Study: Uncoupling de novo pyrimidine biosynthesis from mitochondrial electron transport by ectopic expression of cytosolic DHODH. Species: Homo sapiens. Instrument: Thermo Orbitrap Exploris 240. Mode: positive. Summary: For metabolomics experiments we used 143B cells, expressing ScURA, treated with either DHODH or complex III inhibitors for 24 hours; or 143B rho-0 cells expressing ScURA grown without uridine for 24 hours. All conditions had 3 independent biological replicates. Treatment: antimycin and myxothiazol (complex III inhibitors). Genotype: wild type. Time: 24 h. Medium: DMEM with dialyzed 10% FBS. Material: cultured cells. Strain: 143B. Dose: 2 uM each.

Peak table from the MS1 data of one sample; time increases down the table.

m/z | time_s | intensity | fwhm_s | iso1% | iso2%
222.029 | 798 | 9.6e4 | 134 | - | -
273.955 | 798 | 9.1e4 | 143 | - | -
841.868 | 800 | 1.4e5 | 10 | - | -
176.967 | 801 | 7.7e4 | 9 | - | -
354.939 | 801 | 1.3e5 | 134 | - | -
431.909 | 802 | 1.1e5 | 138 | - | -
415.931 | 802 | 8.5e4 | 128 | - | -
178.975 | 803 | 9.4e4 | 139 | - | -
177.974 | 803 | 8.6e4 | 122 | - | -
704.863 | 804 | 2.7e5 | 121 | - | -
212.089 | 804 | 8.5e4 | 32 | - | -
158.961 | 805 | 1.4e5 | 136 | - | -
176.967 | 805 | 7.7e4 | 18 | - | -
833.065 | 809 | 7.8e4 | 17 | - | -
393.920 | 811 | 9.7e4 | 98 | - | -
574.839 | 814 | 9.4e4 | 67 | - | -
552.857 | 815 | 1.0e5 | 99 | - | -
235.966 | 816 | 2.1e5 | 128 | - | -
239.967 | 818 | 1.7e5 | 152 | - | -
376.893 | 818 | 7.6e4 | 89 | - | -
131.070 | 820 | 1.1e5 | 370 | - | -
726.847 | 821 | 2.9e5 | 128 | - | -
412.864 | 821 | 9.2e4 | 144 | - | -
193.998 | 822 | 9.8e5 | 151 | - | -
150.112 | 824 | 7.5e4 | 176 | - | -
572.850 | 825 | 1.5e5 | 132 | - | -
352.940 | 825 | 9.4e4 | 12 | - | -
101.079 | 828 | 1.7e5 | 379 | - | -
123.040 | 830 | 1.8e5 | 210 | - | -
256.175 | 830 | 1.1e5 | 368 | - | -
277.927 | 830 | 1.0e5 | 49 | - | -
302.976 | 832 | 1.3e5 | 151 | - | -
398.875 | 832 | 8.9e4 | 95 | - | -
748.829 | 832 | 2.2e5 | 83 | - | -
212.089 | 832 | 8.2e4 | 20 | - | -
220.935 | 833 | 1.1e6 | 48 | - | -
414.862 | 833 | 7.9e4 | 127 | - | -
74.096 | 835 | 1.3e5 | 8 | - | -
594.832 | 835 | 8.9e4 | 44 | - | -
104.071 | 836 | 1.1e6 | 13 | - | -
212.099 | 836 | 1.5e5 | 8 | - | -
236.909 | 836 | 8.7e4 | 34 | - | -
572.863 | 838 | 6.4e5 | 104 | - | -
770.811 | 839 | 1.5e5 | 19 | - | -
420.857 | 839 | 7.8e4 | 26 | - | -
418.869 | 840 | 8.4e4 | 27 | - | -
594.845 | 841 | 5.0e5 | 15 | - | -
792.793 | 841 | 1.2e5 | 9 | - | -
418.881 | 842 | 1.1e6 | 8 | - | -
616.827 | 842 | 3.6e5 | 8 | - | -
638.809 | 842 | 2.8e5 | 6 | - | -
340.894 | 842 | 1.1e5 | 8 | - | -
814.774 | 842 | 9.0e4 | 5 | - | -
440.863 | 843 | 9.0e5 | 7 | - | -
660.792 | 843 | 2.2e5 | 6 | - | -
362.876 | 843 | 8.9e4 | 7 | - | -
462.845 | 844 | 7.0e5 | 7 | - | -
484.827 | 844 | 3.0e5 | 6 | - | -
682.774 | 844 | 2.2e5 | 5 | - | -
546.827 | 844 | 2.0e5 | 6 | - | -
630.810 | 844 | 9.5e4 | 6 | - | -
322.889 | 844 | 9.2e4 | 8 | - | -
164.930 | 844 | 8.0e4 | 16 | - | -
506.809 | 844 | 7.8e4 | 5 | - | -
384.858 | 844 | 7.7e4 | 5 | - | -
286.881 | 845 | 9.3e5 | 7 | - | -
326.873 | 845 | 5.5e5 | 8 | - | -
348.881 | 845 | 2.7e5 | 18 | - | -
568.809 | 845 | 1.6e5 | 6 | - | -
304.891 | 845 | 1.4e5 | 7 | - | -
590.791 | 845 | 1.2e5 | 6 | - | -
652.792 | 845 | 9.1e4 | 5 | - | -
766.755 | 845 | 8.0e4 | 5 | - | -
392.845 | 846 | 3.3e5 | 7 | - | -
370.863 | 846 | 3.0e5 | 7 | - | -
454.846 | 846 | 2.4e5 | 15 | - | -
538.828 | 846 | 2.2e5 | 7 | - | -
432.864 | 846 | 1.4e5 | 8 | - | -
622.810 | 846 | 1.4e5 | 6 | - | -
476.828 | 846 | 1.2e5 | 8 | - | -
494.864 | 846 | 1.1e5 | 8 | - | -
736.774 | 846 | 8.7e4 | 5 | - | -
684.811 | 847 | 1.5e5 | 8 | - | -
432.838 | 847 | 1.3e5 | 8 | - | -
706.793 | 847 | 1.2e5 | 7 | - | -
240.144 | 852 | 1.0e5 | 24 | - | -
203.223 | 852 | 1.0e5 | 15 | - | -
316.188 | 853 | 2.9e5 | 17 | - | -
168.941 | 853 | 1.4e5 | 4 | - | -
261.121 | 853 | 1.1e5 | 18 | - | -
234.077 | 854 | 7.7e5 | 21 | - | -
186.944 | 854 | 1.2e5 | 8 | - | -
292.908 | 854 | 9.5e4 | 7 | - | -
289.126 | 854 | 8.8e4 | 6 | - | -
226.904 | 855 | 2.0e5 | 16 | - | -
600.828 | 855 | 8.8e4 | 13 | - | -
761.296 | 855 | 8.3e4 | 6 | - | -
252.025 | 856 | 1.5e5 | 5 | - | -
504.805 | 856 | 1.1e5 | 5 | - | -
305.157 | 856 | 9.8e4 | 7 | - | -
